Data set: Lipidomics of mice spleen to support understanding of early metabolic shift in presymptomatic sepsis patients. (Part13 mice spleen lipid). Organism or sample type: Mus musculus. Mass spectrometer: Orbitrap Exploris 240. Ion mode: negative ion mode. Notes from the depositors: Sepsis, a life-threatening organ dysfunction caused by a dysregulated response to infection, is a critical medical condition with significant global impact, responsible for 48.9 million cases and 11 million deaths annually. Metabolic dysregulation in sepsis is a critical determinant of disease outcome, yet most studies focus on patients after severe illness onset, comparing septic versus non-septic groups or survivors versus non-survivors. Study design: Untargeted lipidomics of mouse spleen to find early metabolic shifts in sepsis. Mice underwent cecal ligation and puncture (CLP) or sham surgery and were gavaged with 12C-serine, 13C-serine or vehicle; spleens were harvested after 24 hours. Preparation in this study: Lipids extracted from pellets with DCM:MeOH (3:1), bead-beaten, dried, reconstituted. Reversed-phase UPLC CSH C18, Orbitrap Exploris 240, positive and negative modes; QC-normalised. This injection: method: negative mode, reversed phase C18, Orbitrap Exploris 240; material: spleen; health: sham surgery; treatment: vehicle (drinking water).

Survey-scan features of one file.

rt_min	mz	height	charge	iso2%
2.12	255.822	1.4e5	-	-
2.12	229.920	1.1e5	-	-
2.12	502.138	1.0e5	-	-
2.12	261.892	1.0e5	-	-
2.13	494.105	5.1e5	1	-
2.13	493.242	3.6e5	-	-
2.13	513.118	2.0e5	-	-
2.13	517.241	1.7e5	-	-
2.13	489.246	1.2e5	-	-
2.13	515.114	1.1e5	-	-
2.14	458.128	4.3e5	-	-
2.14	671.099	2.5e5	1	-
2.14	523.062	2.4e5	-	-
2.14	452.139	2.4e5	1	-
2.14	466.160	2.3e5	1	-
2.14	477.141	2.1e5	-	-
2.14	465.166	1.8e5	-	-
2.14	479.138	1.1e5	-	-
2.15	595.101	4.2e5	1	37
2.15	496.224	1.1e5	-	-
2.16	371.066	5.9e5	1	24
2.16	417.244	5.9e5	1	13
2.16	575.197	1.3e5	1	-
2.16	802.095	1.1e5	-	-
2.16	1011.406	1.1e5	1	-
2.16	576.803	1.0e5	-	-
2.17	421.226	8.3e5	1	-
2.17	339.200	6.6e5	1	-
2.17	507.121	6.1e5	1	25
2.17	297.153	5.8e5	1	7
2.17	474.192	4.7e5	1	-
2.17	752.510	4.3e5	1	17
2.17	265.148	4.3e5	1	7
2.17	604.150	4.1e5	1	-
2.17	277.184	3.8e5	1	-
2.17	429.195	3.6e5	1	-
2.17	735.520	3.3e5	1	-
2.17	683.504	3.0e5	1	-
2.17	365.246	2.8e5	-	-
2.17	672.137	2.7e5	1	-
